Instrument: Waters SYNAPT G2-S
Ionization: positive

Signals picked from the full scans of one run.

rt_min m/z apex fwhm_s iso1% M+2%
5.96 282.181 6.2e2 13 - -
5.96 196.096 6.1e2 8 - -
5.96 303.110 5.9e2 7 - -
5.98 283.140 1.8e3 23 16 -
5.98 758.221 1.4e3 12 75 50
5.98 238.075 1.2e3 4 - -
5.98 127.050 1.1e3 4 - -
5.98 200.103 1.0e3 4 - -
5.98 413.124 7.2e2 6 22 -
5.98 326.088 6.2e2 7 - -
5.98 227.139 5.9e2 8 - -
5.98 104.070 5.1e2 8 - -
6.00 280.165 1.1e3 21 - -
6.00 832.239 7.8e2 27 78 67
6.00 273.075 7.7e2 11 - -
6.00 192.070 7.2e2 4 - -
6.00 272.076 7.2e2 6 - -
6.00 224.091 6.6e2 11 - -
6.00 192.124 5.0e2 5 - -
6.00 242.113 4.9e2 8 - -
6.02 325.088 2.1e3 11 22 -
6.02 376.042 2.0e3 6 - -
6.02 184.037 1.7e3 5 - -
6.02 200.011 9.1e2 5 - -
6.02 222.160 8.7e2 22 - -
6.02 298.091 6.3e2 10 25 -
6.02 303.113 6.1e2 6 - -
6.02 144.045 4.8e2 11 - -
6.03 256.069 1.3e3 5 - -
6.03 199.108 1.2e3 7 - -
6.03 204.069 9.7e2 11 - -
6.03 398.024 7.9e2 5 - -
6.03 202.071 6.7e2 13 - -
6.03 155.043 6.0e2 10 - -
6.03 307.098 5.7e2 22 - -
6.03 159.028 5.3e2 6 - -
6.03 347.069 4.7e2 10 - -
6.05 190.118 1.7e3 16 - -
6.05 159.076 7.2e2 5 - -
6.05 181.097 5.7e2 13 - -
6.05 158.117 5.5e2 22 - -
6.05 197.053 5.3e2 6 - -
6.07 155.081 1.5e3 18 - -
6.07 759.228 6.8e2 8 - -
6.07 335.096 5.7e2 14 - -
6.07 245.149 5.2e2 10 - -
6.07 177.102 5.1e2 28 - -
6.08 461.259 6.0e2 10 - -
6.08 144.113 5.0e2 8 - -
6.10 166.098 1.0e3 5 - -
6.10 290.149 6.7e2 18 - -
6.10 610.181 5.8e2 42 - -
6.10 273.144 5.5e2 8 - -
6.10 307.101 4.6e2 24 - -
6.10 103.095 4.6e2 7 - -
6.12 113.023 1.8e3 6 - -
6.12 311.037 1.4e3 6 - -
6.12 173.092 5.8e2 14 - -
6.12 348.993 5.3e2 5 - -
6.12 327.010 5.3e2 10 - -
6.12 100.076 5.0e2 9 - -
6.14 275.160 8.0e2 10 - -
6.17 261.123 2.1e3 7 26 -
6.17 154.134 9.6e2 14 - -
6.19 189.087 1.7e3 9 18 -
6.22 136.048 9.5e2 19 - -
6.22 242.160 6.2e2 8 - -
6.23 239.139 8.5e2 9 - -
6.25 265.155 1.5e3 8 24 -
6.25 202.071 8.8e2 6 - -
6.25 134.096 8.7e2 5 - -
6.25 251.138 7.3e2 16 - -
6.25 143.034 6.9e2 36 - -
6.25 145.049 6.4e2 7 - -
6.25 224.092 4.5e2 8 - -
6.27 325.088 2.2e3 7 - -
6.27 273.076 7.0e2 8 - -
6.27 269.123 6.8e2 5 - -
6.27 302.117 6.7e2 10 - -
6.28 326.087 1.2e3 7 - -
6.28 204.068 8.2e2 6 - -
6.28 132.065 4.6e2 5 - -
6.30 447.091 1.4e3 8 27 -
6.30 592.296 9.6e2 15 - -
6.32 173.092 6.9e2 6 - -
6.32 298.091 6.7e2 7 - -
6.32 323.217 6.5e2 5 - -
6.32 133.073 5.6e2 17 - -
6.34 170.032 6.6e2 20 - -
6.34 461.259 6.1e2 5 - -
6.35 263.145 2.2e3 17 - -
6.35 114.066 1.6e3 16 - -
6.35 525.283 6.0e2 6 - -
6.37 264.158 7.6e2 13 - -
6.37 115.050 5.2e2 17 - -
6.37 154.059 5.1e2 17 - -
6.39 203.139 9.5e2 10 - -
6.39 198.123 8.4e2 11 - -
6.39 217.155 7.2e2 13 - -
6.39 125.090 5.4e2 14 - -
6.40 244.129 1.6e3 7 - -
6.40 310.176 8.4e2 8 - -
6.40 397.092 4.7e2 15 - -
6.40 168.065 4.7e2 6 - -
6.40 152.070 4.6e2 9 - -
6.42 395.096 8.9e2 13 - -
6.42 169.035 8.2e2 5 - -
6.42 192.123 7.9e2 8 - -
6.42 254.159 5.8e2 3 - -
6.44 266.151 1.3e3 5 - -
6.44 281.099 9.4e2 6 - -
6.44 238.143 6.3e2 7 - -
6.44 332.133 6.1e2 8 - -
6.46 319.136 8.6e2 7 - -
6.46 271.066 7.5e2 12 - -
6.46 833.235 6.4e2 8 - -
6.46 195.113 4.6e2 7 - -
6.48 189.087 2.6e3 6 - -
6.48 243.145 9.9e2 15 - -
6.48 242.150 7.1e2 6 - -
6.48 156.065 6.2e2 7 - -
6.48 326.030 5.0e2 5 - -
6.50 146.080 6.9e2 10 - -
6.50 834.235 6.2e2 9 - -
6.50 612.183 5.5e2 37 - -
6.50 203.102 4.9e2 5 - -
6.50 382.110 4.7e2 5 - -
6.52 271.061 1.4e3 9 - -
6.52 180.101 1.3e3 13 - -
6.52 223.107 8.9e2 5 - -
6.52 221.128 8.6e2 14 20 -
6.52 297.762 5.8e2 6 - -
6.52 297.681 5.6e2 3 - -
6.54 126.055 2.2e3 9 - -
6.54 251.139 1.5e3 24 - -
6.54 319.126 1.4e3 11 16 -
6.54 128.070 1.2e3 8 - -
6.54 211.143 1.1e3 6 - -
6.54 283.140 7.7e2 6 - -
6.54 297.755 5.7e2 9 - -
6.55 118.061 2.2e3 12 - -
6.55 190.119 2.1e3 13 14 -
6.55 335.099 1.1e3 12 - -
6.55 304.102 8.6e2 6 - -
6.55 297.690 8.2e2 7 - -
6.55 159.076 7.7e2 5 - -
6.55 297.705 7.2e2 7 - -
6.55 144.113 5.9e2 6 - -
6.55 297.776 5.2e2 7 - -
6.55 297.606 5.0e2 8 - -
6.55 297.718 4.5e2 12 - -
6.57 204.032 1.1e3 13 - -
6.57 297.745 7.4e2 5 - -
6.59 167.070 7.1e2 6 - -
6.59 288.073 4.8e2 24 - -
6.60 112.076 6.9e2 10 - -
6.60 259.078 6.7e2 5 - -
6.60 228.068 6.5e2 12 - -
6.60 176.055 5.9e2 4 - -
6.62 104.070 2.2e3 7 - -
6.62 111.055 9.7e2 8 - -
6.62 242.157 9.2e2 22 - -
6.62 175.108 7.4e2 14 - -
6.62 735.922 6.1e2 4 61 -
6.64 335.072 2.5e3 8 24 11
6.64 410.104 2.1e3 8 34 14
6.64 245.113 1.2e3 7 19 -
6.64 287.068 7.5e2 8 - -
6.64 362.100 6.3e2 8 - -
6.64 246.080 5.2e2 10 - -
6.66 346.221 2.2e3 10 19 -
6.66 686.199 1.1e3 32 - -
6.66 191.048 9.5e2 9 - -
6.66 450.057 6.7e2 8 - -
6.66 761.223 5.3e2 8 - -
6.66 237.124 4.9e2 21 - -
6.67 156.102 2.3e3 8 - -
6.67 141.066 1.5e3 5 - -
6.67 273.108 1.3e3 5 - -
6.67 316.211 1.2e3 6 - -
6.67 315.166 9.0e2 5 - -
6.67 332.133 8.8e2 5 - -
6.67 342.189 7.4e2 11 - -
6.67 136.075 4.8e2 6 - -
6.69 289.090 1.0e3 11 25 -
6.69 132.066 8.4e2 5 - -
6.69 180.086 6.1e2 12 - -
6.69 208.096 5.9e2 8 - -
6.69 260.123 5.1e2 9 - -
6.69 134.060 5.0e2 6 - -
6.69 247.107 4.9e2 8 - -
6.69 285.178 4.9e2 7 - -
6.71 367.148 2.5e3 14 17 -
6.71 163.060 2.3e3 10 - -
6.71 295.165 2.0e3 12 - -
6.71 325.113 1.7e3 9 17 -
6.71 130.098 1.6e3 7 - -
6.71 273.180 1.4e3 13 23 -
6.71 286.176 1.3e3 10 - -
6.71 289.091 1.2e3 10 22 -
6.71 360.149 1.1e3 6 - -
6.71 735.926 9.0e2 7 60 -
6.71 612.178 6.1e2 11 34 -
6.71 271.080 5.7e2 8 - -
6.71 296.158 5.2e2 7 - -
6.71 280.118 4.4e2 9 - -
6.72 298.092 2.1e3 7 - -
6.72 212.091 1.7e3 7 - -
6.72 832.238 1.4e3 28 - -
6.72 281.113 1.3e3 11 - -
6.72 380.155 8.4e2 15 - -
6.72 122.060 8.1e2 7 - -
6.72 109.028 7.9e2 17 - -
6.72 126.022 6.6e2 10 - -
6.72 272.061 5.4e2 7 - -
6.72 138.022 5.0e2 11 - -
6.75 444.172 1.0e3 9 35 -
6.75 142.086 8.5e2 19 - -
6.75 120.081 6.2e2 19 - -
6.77 289.175 1.9e3 8 23 -
6.77 247.165 1.4e3 16 19 -
6.77 213.123 1.2e3 18 - -
6.77 323.160 8.4e2 6 21 -
6.77 302.085 7.7e2 6 - -
6.77 358.197 4.8e2 9 - -
6.79 258.098 1.3e3 11 - -
6.79 338.087 1.2e3 7 - -
6.79 176.092 1.1e3 5 - -
6.79 610.185 7.7e2 10 - -
6.79 178.950 7.2e2 6 - -
6.79 189.123 5.1e2 13 - -
6.79 185.128 5.0e2 14 - -
6.80 182.082 1.3e3 8 - -
6.80 230.114 1.2e3 18 - -
6.80 235.108 6.7e2 13 - -
6.80 338.172 6.0e2 13 - -
6.80 243.066 5.3e2 7 - -
6.80 339.087 5.0e2 10 - -
6.80 246.110 4.7e2 9 - -
6.80 242.102 4.5e2 15 - -
6.82 244.130 2.1e3 5 - -
6.82 535.089 1.7e3 20 - -
6.82 311.161 1.4e3 8 - -
6.82 254.102 1.0e3 10 - -
6.82 219.048 9.3e2 7 - -
6.82 143.082 5.5e2 13 - -
6.82 343.160 5.5e2 25 - -
6.82 428.190 5.1e2 4 - -
6.84 307.078 2.5e3 5 - -
6.84 154.050 2.0e3 6 - -
6.84 491.098 1.5e3 11 22 16
6.84 283.129 1.5e3 6 - -
6.84 305.161 1.2e3 7 - -
6.84 287.070 1.0e3 3 - -
6.84 454.146 5.2e2 8 - -
6.86 191.048 1.6e3 5 - -
6.86 362.101 1.3e3 5 - -
6.86 189.033 1.2e3 20 - -
6.86 450.056 1.1e3 6 - -
6.86 172.060 8.8e2 6 - -
6.86 239.052 7.6e2 5 - -
6.86 289.139 6.7e2 9 - -
6.86 224.139 4.6e2 14 - -
6.87 422.102 1.4e3 11 22 -
6.87 519.115 1.4e3 19 - -
6.87 224.128 1.4e3 10 - -
6.87 116.071 1.3e3 35 - -
6.87 341.170 1.0e3 5 - -
6.87 175.119 8.8e2 14 - -
6.87 182.092 7.5e2 14 - -
6.87 100.076 5.9e2 16 - -
6.89 196.097 7.3e2 23 - -
6.89 332.206 6.4e2 10 - -
6.89 138.055 6.3e2 32 - -
6.89 406.131 4.5e2 13 - -
6.91 158.081 2.4e3 16 13 -
6.91 362.218 1.8e3 9 - -
6.91 166.086 1.8e3 18 - -
6.91 113.071 6.3e2 17 - -
6.91 351.104 5.4e2 20 - -
6.92 407.184 2.4e3 8 - -
6.92 149.027 1.7e3 9 - -
6.92 157.097 1.5e3 16 - -
6.92 291.145 1.1e3 7 - -
6.92 158.093 7.4e2 17 - -
6.92 175.121 6.8e2 7 - -
6.92 115.087 6.8e2 17 - -
6.92 276.156 6.7e2 17 - -
6.92 498.136 5.6e2 11 - -
6.94 166.053 1.2e3 11 - -
6.94 276.154 9.2e2 15 - -
6.94 383.047 6.6e2 11 - -
6.94 199.119 4.7e2 19 - -
6.96 152.034 2.4e3 8 - -
6.96 333.116 6.3e2 8 - -
6.96 170.045 4.7e2 13 - -
6.96 188.035 4.5e2 7 - -
6.98 171.065 2.1e3 6 - -
6.98 547.105 2.0e3 6 - -
6.98 347.097 1.4e3 6 - -
6.98 531.131 1.1e3 6 - -
6.98 243.065 6.4e2 6 - -
6.98 311.076 6.4e2 5 - -
6.98 132.012 4.9e2 7 - -
6.99 281.113 1.1e3 7 - -
6.99 271.059 6.8e2 10 - -
6.99 269.114 4.9e2 5 - -
6.99 153.065 4.6e2 16 - -
7.02 497.133 2.3e3 16 - -
7.02 735.928 1.9e3 5 61 -
7.02 173.092 1.3e3 38 - -
7.02 393.100 7.5e2 9 - -
7.02 409.073 7.1e2 6 - -
7.02 220.082 5.4e2 7 - -
7.02 321.078 5.1e2 4 - -
7.02 174.076 5.0e2 9 - -
7.02 536.093 4.8e2 21 - -
7.04 367.074 8.1e2 11 - -
7.04 338.172 6.8e2 7 - -
7.04 132.102 6.8e2 20 - -
7.04 341.048 5.4e2 7 - -
7.04 238.071 4.8e2 9 - -
7.04 350.169 4.7e2 8 - -
7.04 611.188 4.7e2 10 - -
7.04 323.182 4.5e2 14 - -
7.06 610.317 1.0e3 21 42 -
7.06 834.243 7.1e2 6 - -
7.06 245.114 5.2e2 11 - -
7.06 325.175 4.9e2 8 - -
7.06 271.129 4.8e2 7 - -
7.07 296.066 1.2e3 21 - -
7.07 289.139 8.4e2 5 - -
7.07 140.107 8.2e2 10 - -
7.07 147.076 7.7e2 8 - -
7.07 311.122 7.6e2 7 - -
7.07 227.092 6.6e2 9 - -
7.07 611.180 5.7e2 7 - -
7.07 327.093 5.5e2 5 - -
7.07 243.134 4.8e2 20 - -
7.07 188.092 4.7e2 22 - -
7.07 242.084 4.5e2 6 - -
7.09 275.069 2.1e3 10 - -
7.09 453.143 1.8e3 21 - -
7.09 475.125 1.2e3 10 - -
7.09 254.069 7.0e2 6 - -
7.09 236.058 6.3e2 8 - -
7.09 192.102 5.7e2 4 - -
7.09 211.107 5.7e2 7 - -
7.09 293.081 5.2e2 7 - -
7.09 378.110 4.5e2 10 - -
7.11 395.095 9.4e2 20 - -
7.11 162.055 6.3e2 10 - -
7.11 170.081 5.8e2 30 - -
7.11 355.142 4.9e2 8 - -
7.11 269.111 4.5e2 30 - -
7.12 187.108 2.5e3 8 - -
7.12 362.217 2.2e3 6 21 -
7.12 168.065 1.7e3 9 - -
7.12 379.120 1.5e3 26 - -
7.12 128.071 1.0e3 21 - -
7.12 141.102 6.5e2 15 - -
7.14 302.182 9.5e2 8 24 -
7.14 332.206 6.1e2 8 - -
7.16 332.095 1.3e3 18 - -
7.16 330.190 9.6e2 11 - -
7.16 610.320 7.6e2 8 - -
7.16 408.151 6.0e2 5 - -
7.16 408.182 4.5e2 6 - -
7.16 260.113 4.5e2 11 - -
7.18 109.076 1.7e3 17 - -
7.18 229.130 1.6e3 7 - -
7.18 126.102 1.4e3 9 - -
7.18 348.069 1.2e3 8 - -
7.18 191.103 8.9e2 20 - -
7.18 197.045 7.8e2 7 - -
7.18 153.066 5.8e2 8 - -
7.18 438.195 5.1e2 30 - -
7.19 326.170 2.3e3 6 18 -
7.19 210.076 1.2e3 5 - -
7.19 393.168 1.0e3 6 - -
7.19 114.066 9.2e2 16 - -
7.19 156.077 7.0e2 15 - -
7.19 312.165 6.8e2 7 - -
7.19 132.011 6.6e2 6 - -
7.19 342.140 6.3e2 4 - -
7.19 147.044 5.3e2 13 - -
7.19 318.164 5.1e2 21 - -
7.21 247.129 1.5e3 7 - -
7.21 201.123 1.3e3 7 - -
7.21 175.082 1.2e3 18 - -
7.21 110.071 9.3e2 19 - -
7.21 362.369 7.7e2 60 - -
7.21 833.248 5.8e2 6 - -
7.21 133.062 4.6e2 24 - -
7.21 299.147 4.5e2 11 - -
7.23 256.081 8.4e2 25 - -
7.23 239.138 7.0e2 8 - -
7.23 377.142 6.6e2 11 39 -
7.24 126.055 2.2e3 19 - -
7.24 227.091 1.0e3 7 - -
